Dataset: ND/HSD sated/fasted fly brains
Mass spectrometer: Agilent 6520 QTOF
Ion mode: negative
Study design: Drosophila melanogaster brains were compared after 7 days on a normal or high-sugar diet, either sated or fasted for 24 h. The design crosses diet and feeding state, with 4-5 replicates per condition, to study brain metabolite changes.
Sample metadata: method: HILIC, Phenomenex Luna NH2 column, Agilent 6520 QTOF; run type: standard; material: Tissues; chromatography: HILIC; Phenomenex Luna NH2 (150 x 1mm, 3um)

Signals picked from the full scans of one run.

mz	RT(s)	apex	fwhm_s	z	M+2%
135.971	219	7.4e2	11	-	-
138.941	219	7.4e2	56	-	-
256.236	223	7.5e2	26	-	-
254.956	224	8.1e2	26	-	-
1015.990	225	7.8e2	10	-	-
176.931	226	8.8e2	10	-	-
292.886	227	9.4e2	11	-	-
150.938	227	5.8e2	15	-	-
439.272	230	7.8e2	12	-	-
426.131	230	6.9e2	9	-	-
473.282	231	5.7e2	7	-	-
208.070	232	1.4e3	89	-	-
465.305	232	1.2e3	16	-	-
176.928	232	9.7e2	23	-	-
257.924	232	6.6e2	32	-	-
352.858	232	6.3e2	16	-	-
437.256	232	6.1e2	13	-	-
395.247	233	9.0e2	12	-	-
248.046	233	8.0e2	13	-	-
132.935	234	9.6e2	11	-	-
177.040	234	7.4e2	18	-	-
669.271	234	6.8e2	6	-	-
483.299	234	5.7e2	10	-	-
254.903	235	6.1e2	20	-	-
321.208	237	1.2e3	10	-	-
314.046	237	5.5e2	10	-	-
425.258	238	8.3e2	10	-	-
807.993	238	6.9e2	28	-	-
235.179	238	6.5e2	10	-	-
381.232	239	1.3e3	14	-	-
1031.972	239	5.6e2	13	-	-
248.044	241	1.1e3	14	-	-
393.014	241	6.9e2	23	-	-
377.238	242	1.1e3	8	-	-
1030.013	242	1.0e3	149	-	-
254.960	242	6.3e2	20	-	-
468.995	243	7.6e2	55	-	-
367.216	243	7.2e2	17	-	-
323.189	244	8.4e2	12	-	-
205.160	245	8.1e2	30	-	-
393.020	245	6.4e2	14	-	-
503.254	245	6.0e2	9	-	-
353.200	246	1.2e3	17	-	-
395.391	246	5.5e2	7	-	-
212.913	248	8.4e2	18	-	-
227.203	248	7.8e2	9	-	-
294.180	249	6.6e2	19	-	-
312.044	250	1.1e3	39	-	-
177.042	250	7.7e2	10	-	-
352.853	250	6.3e2	33	-	-
89.025	251	1.3e3	52	-	-
464.270	251	9.2e2	14	-	-
234.923	251	7.5e2	50	-	-
395.387	251	5.7e2	20	-	-
397.226	252	8.4e2	6	-	-
279.163	253	1.1e3	16	-	-
261.056	253	6.9e2	29	-	-
114.926	253	5.8e2	103	-	-
309.174	254	1.2e3	13	-	-
426.129	254	1.2e3	47	-	-
285.048	254	7.1e2	9	-	-
156.949	255	1.4e3	15	-	-
241.217	256	6.2e2	8	-	-
135.969	256	5.6e2	8	-	-
807.980	256	5.4e2	6	-	-
392.019	257	1.2e3	78	-	-
177.037	258	7.6e2	12	-	-
340.198	258	5.4e2	7	-	-
381.370	259	6.0e2	19	-	-
354.854	260	6.0e2	22	-	-
314.043	261	6.6e2	31	-	-
428.130	262	1.1e3	54	-	-
475.220	262	5.6e2	13	-	-
367.358	263	1.3e3	18	-	-
248.043	263	1.1e3	10	-	-
152.935	263	6.9e2	10	-	-
983.987	264	8.4e2	10	-	-
727.993	264	6.4e2	19	-	-
129.091	264	5.9e2	82	-	-
248.045	265	1.2e3	38	-	-
535.259	265	8.6e2	13	-	-
176.930	265	8.4e2	10	-	-
326.187	266	1.1e3	20	-	-
134.973	266	9.7e2	8	-	-
499.147	266	7.0e2	8	-	-
1015.983	268	9.0e2	50	-	-
958.969	268	8.3e2	29	-	-
245.184	268	7.6e2	45	-	-
807.989	268	6.5e2	8	-	-
254.960	268	5.5e2	6	-	-
212.075	269	7.5e2	66	-	-
469.001	269	6.9e2	10	-	-
263.050	269	6.8e2	41	-	-
432.278	270	7.3e2	13	-	-
122.967	270	5.9e2	8	-	-
311.293	271	8.6e2	8	-	-
210.071	271	6.3e2	41	-	-
233.041	272	9.2e2	11	-	-
349.016	273	6.9e2	43	-	-
355.288	273	6.5e2	11	-	-
521.241	274	6.7e2	15	-	-
390.021	275	1.3e3	69	-	-
339.325	275	8.8e2	23	-	-
234.921	275	8.6e2	10	-	-
388.813	275	5.9e2	31	-	-
177.040	276	1.0e3	21	-	-
150.936	278	6.7e2	28	-	-
312.907	279	6.0e2	44	-	-
214.911	280	6.0e2	6	-	-
257.924	280	5.7e2	14	-	-
176.982	282	1.2e3	25	-	-
337.310	284	6.1e2	15	-	-
152.935	285	6.0e2	21	-	-
174.057	285	5.9e2	15	-	-
212.913	286	6.1e2	16	-	-
312.300	286	5.7e2	25	-	-
155.945	287	1.2e3	15	-	-
156.948	288	1.3e3	34	-	-
253.020	288	6.5e2	31	-	-
122.967	289	5.5e2	26	-	-
285.045	290	9.6e2	18	-	-
265.150	290	8.9e2	9	-	-
261.056	290	8.8e2	11	-	-
1015.989	290	8.5e2	21	-	-
254.907	290	8.3e2	19	-	-
288.908	291	8.2e2	35	-	-
94.981	291	5.6e2	59	-	-
393.021	291	5.5e2	13	-	-
285.267	293	7.5e2	11	-	-
171.134	294	8.3e2	9	-	-
234.923	294	6.7e2	6	-	-
270.880	295	1.3e3	32	-	-
138.943	296	7.8e2	10	-	-
352.861	297	6.6e2	4	-	-
254.902	298	6.4e2	18	-	-
212.078	300	6.6e2	10	-	-
235.181	301	8.2e2	8	-	-
254.958	304	8.5e2	16	-	-
214.909	304	6.6e2	23	-	-
252.099	305	5.9e2	8	-	-
1030.012	306	1.1e3	179	-	-
120.038	307	1.2e3	10	-	-
1042.040	307	9.9e2	12	-	-
1031.979	307	8.9e2	16	-	-
261.057	307	8.9e2	41	-	-
794.007	307	8.3e2	9	-	-
807.992	307	6.8e2	45	-	-
292.893	308	1.1e3	20	-	-
176.984	308	9.3e2	7	-	-
135.971	308	6.2e2	15	-	-
330.910	308	5.6e2	8	-	-
337.900	308	5.5e2	14	-	-
193.054	309	1.2e3	18	-	-
132.934	310	1.4e3	8	-	-
234.924	310	7.1e2	9	-	-
352.853	310	6.6e2	12	-	-
186.972	313	7.6e2	36	-	-
380.258	314	5.5e2	8	-	-
282.249	315	5.5e2	12	-	-
234.921	316	9.9e2	34	-	-
301.215	319	1.1e3	19	-	-
358.874	320	6.4e2	6	-	-
171.102	321	7.2e2	16	-	-
177.037	321	7.0e2	10	-	-
176.929	324	8.4e2	5	-	-
227.199	325	1.3e3	11	-	-
417.072	326	5.8e2	14	-	-
288.909	327	1.3e3	44	-	-
253.095	327	7.7e2	10	-	-
253.018	327	7.3e2	20	-	-
230.914	327	5.5e2	28	-	-
270.250	329	6.7e2	7	-	-
130.991	329	5.5e2	11	-	-
177.041	331	7.3e2	13	-	-
214.912	331	6.9e2	9	-	-
254.955	334	6.2e2	36	-	-
358.878	335	7.1e2	82	-	-
176.929	337	9.8e2	50	-	-
253.216	337	8.3e2	38	-	-
417.073	337	5.9e2	8	-	-
435.082	337	5.9e2	35	-	-
271.084	337	5.6e2	22	-	-
330.918	337	5.6e2	6	-	-
330.982	337	5.4e2	5	-	-
386.818	337	5.4e2	33	-	-
257.239	338	1.2e3	21	-	-
235.182	338	8.7e2	33	-	-
312.905	338	8.3e2	11	-	-
257.925	338	5.8e2	29	-	-
152.934	339	8.2e2	10	-	-
997.014	340	1.5e3	185	-	-
177.041	340	1.1e3	14	-	-
261.057	340	8.7e2	31	-	-
794.003	340	6.2e2	13	-	-
605.996	340	6.0e2	25	-	-
337.900	341	6.2e2	17	-	-
270.880	342	1.4e3	44	-	-
156.949	342	1.3e3	8	-	-
214.910	342	6.4e2	8	-	-
335.899	342	6.3e2	49	-	-
137.935	342	6.0e2	5	-	-
263.046	342	5.5e2	8	-	-
691.971	343	9.2e2	10	-	-
1031.976	343	7.5e2	14	-	-
257.923	343	6.4e2	34	-	-
138.940	344	9.8e2	64	-	-
310.899	344	8.9e2	47	-	-
257.237	345	8.2e2	9	-	-
312.907	345	6.4e2	5	-	-
150.940	345	6.1e2	11	-	-
265.149	346	7.5e2	24	-	-
1030.022	346	7.0e2	11	-	-
330.915	346	6.4e2	28	-	-
301.219	347	1.2e3	36	-	-
253.020	348	6.2e2	19	-	-
192.903	349	1.1e3	39	-	-
285.044	350	1.2e3	11	-	-
129.090	350	6.0e2	12	-	-
242.221	351	1.1e3	29	-	-
284.268	351	6.8e2	9	-	-
297.244	354	7.4e2	46	-	-
235.181	355	8.9e2	66	-	-
352.855	355	7.4e2	43	-	-
186.975	355	6.5e2	8	-	-
212.913	356	7.1e2	24	-	-
198.955	356	6.3e2	10	-	-
199.167	357	8.1e2	12	-	-
293.178	358	6.0e2	8	-	-
152.932	358	5.9e2	10	-	-
292.890	359	1.3e3	96	-	-
337.896	359	6.0e2	19	-	-
196.932	360	6.1e2	11	-	-
121.030	361	9.1e2	51	-	-
214.912	361	8.4e2	20	-	-
312.903	361	6.7e2	15	-	-
186.972	362	8.4e2	37	-	-
212.073	363	6.1e2	10	-	-
270.882	367	1.5e3	14	-	-
314.221	368	1.2e3	36	-	-
171.136	370	1.1e3	11	-	-
138.939	370	8.8e2	5	-	-
156.948	371	1.4e3	42	-	-
233.924	371	1.3e3	10	-	-
115.075	371	1.0e3	43	-	-
358.882	371	8.5e2	10	-	-
213.186	371	8.0e2	11	-	-
312.905	371	6.6e2	8	-	-
435.086	372	7.1e2	15	-	-
338.897	372	5.6e2	43	-	-
335.902	374	8.0e2	10	-	-
292.890	375	1.3e3	56	-	-
447.137	376	6.2e2	6	-	-
253.019	377	6.7e2	15	-	-
807.989	377	5.5e2	57	-	-
177.038	378	8.8e2	45	-	-
245.043	381	7.1e2	6	-	-
214.912	382	7.8e2	45	-	-
300.207	382	6.4e2	15	-	-
285.046	383	8.3e2	44	-	-
447.130	384	5.8e2	13	-	-
245.040	385	9.2e2	9	-	-
265.147	385	8.0e2	16	-	-
234.925	386	8.1e2	10	-	-
358.877	386	6.3e2	21	-	-
234.920	388	8.3e2	10	-	-
228.204	389	1.1e3	6	-	-
254.959	389	7.7e2	30	-	-
310.896	390	7.6e2	5	-	-
447.134	390	7.4e2	20	-	-
386.819	390	5.4e2	21	-	-
212.073	392	6.9e2	31	-	-
230.915	393	6.4e2	26	-	-
257.922	393	5.9e2	31	-	-
135.970	396	9.1e2	43	-	-
205.159	396	9.0e2	27	-	-
396.857	397	5.7e2	33	-	-
212.912	398	9.5e2	32	-	-
337.898	398	6.5e2	33	-	-
114.925	402	9.3e2	24	-	-
174.058	404	5.5e2	8	-	-
156.949	407	1.4e3	23	-	-
233.044	407	1.4e3	93	-	-
358.877	407	8.6e2	37	-	-
241.216	407	6.3e2	20	-	-
254.904	408	9.4e2	76	-	-
285.044	408	8.3e2	12	-	-
209.068	408	7.9e2	13	-	-
209.933	408	6.2e2	21	-	-
233.923	409	1.1e3	58	-	-
984.001	409	8.9e2	51	-	-
205.158	409	8.0e2	33	-	-
253.021	409	6.9e2	11	-	-
152.933	409	6.7e2	46	-	-
312.906	410	7.6e2	62	-	-
807.995	410	6.7e2	10	-	-
204.911	410	5.8e2	17	-	-
274.882	410	5.6e2	8	-	-
156.946	411	1.5e3	19	-	-
150.935	412	9.5e2	21	-	-
354.859	412	5.8e2	9	-	-
288.907	413	1.2e3	29	-	-
354.854	413	6.6e2	73	-	-
388.813	413	6.1e2	14	-	-
261.059	414	1.0e3	26	-	-
727.991	414	5.9e2	22	-	-
969.001	414	5.7e2	27	-	-
234.922	415	9.3e2	45	-	-
256.235	415	8.7e2	45	-	-
292.888	416	1.4e3	30	-	-
337.896	416	7.2e2	19	-	-
335.899	416	6.0e2	8	-	-
110.976	416	5.6e2	18	-	-
285.047	417	8.5e2	23	-	-
310.898	417	8.4e2	58	-	-
691.976	418	1.2e3	120	-	-
265.147	418	7.7e2	21	-	-
94.981	419	8.2e2	46	-	-
188.937	419	6.1e2	21	-	-
338.894	419	5.5e2	8	-	-
330.973	420	5.9e2	16	-	-
192.902	421	1.4e3	141	-	-
135.030	421	1.2e3	13	-	-
235.182	421	8.7e2	17	-	-
354.849	421	6.8e2	5	-	-
129.093	422	6.7e2	20	-	-
1042.041	422	6.2e2	27	-	-
135.033	423	9.2e2	10	-	-
253.019	423	7.0e2	10	-	-
330.905	423	6.1e2	9	-	-
807.985	423	5.9e2	11	-	-
254.956	424	7.3e2	40	-	-
983.991	425	9.1e2	16	-	-
261.054	429	7.7e2	12	-	-
263.050	430	5.6e2	6	-	-
1015.982	431	9.5e2	76	-	-
214.912	431	6.1e2	6	-	-
794.007	431	5.6e2	46	-	-
706.991	432	7.4e2	50	-	-
135.029	432	6.2e2	11	-	-
285.185	434	7.8e2	24	-	-
212.909	434	6.7e2	9	-	-
135.033	436	7.8e2	18	-	-
205.160	437	7.1e2	34	-	-
150.940	437	5.9e2	7	-	-
138.941	438	1.1e3	74	-	-
1031.979	438	8.3e2	33	-	-
261.057	438	8.0e2	6	-	-
235.182	438	7.3e2	15	-	-
253.022	438	6.6e2	12	-	-
212.914	439	6.8e2	39	-	-
241.216	440	6.3e2	42	-	-
121.030	441	8.4e2	66	-	-
335.902	441	6.9e2	36	-	-
245.042	441	5.6e2	24	-	-
253.017	442	6.4e2	18	-	-
606.001	442	6.0e2	9	-	-
337.898	443	5.5e2	11	-	-
285.043	445	1.0e3	49	-	-
807.987	445	7.1e2	13	-	-
230.916	446	6.3e2	11	-	-
176.929	448	1.2e3	20	-	-
257.925	448	6.2e2	19	-	-
292.892	449	1.4e3	8	-	-
288.907	449	1.2e3	15	-	-
152.934	449	8.2e2	47	-	-
122.967	449	8.0e2	56	-	-
265.150	449	6.7e2	19	-	-
209.936	449	6.0e2	23	-	-
94.981	450	7.9e2	41	-	-
205.157	450	6.7e2	64	-	-
261.056	452	7.9e2	37	-	-
209.069	452	7.1e2	14	-	-
287.911	452	6.1e2	45	-	-
354.853	453	6.8e2	44	-	-
173.077	454	5.6e2	67	-	-
270.881	455	1.5e3	133	-	-
234.923	455	1.0e3	18	-	-
1042.035	455	6.5e2	19	-	-
358.880	455	6.2e2	11	-	-
807.982	456	6.3e2	9	-	-
245.045	456	5.9e2	4	-	-
292.892	457	1.3e3	16	-	-
185.153	457	1.2e3	26	-	-
330.981	457	6.8e2	19	-	-
225.078	457	6.1e2	13	-	-
186.975	459	7.4e2	17	-	-
129.090	459	7.2e2	33	-	-
265.147	459	6.7e2	23	-	-
310.894	459	6.2e2	8	-	-
388.815	459	5.6e2	32	-	-
150.937	460	6.4e2	6	-	-
235.182	461	9.0e2	21	-	-
122.968	461	7.6e2	20	-	-
214.915	462	8.0e2	6	-	-
212.074	462	7.5e2	71	-	-
257.923	463	6.1e2	9	-	-
1042.049	465	5.8e2	17	-	-
237.081	466	1.5e3	9	-	-
983.995	466	1.1e3	71	-	-
310.900	467	7.9e2	15	-	-
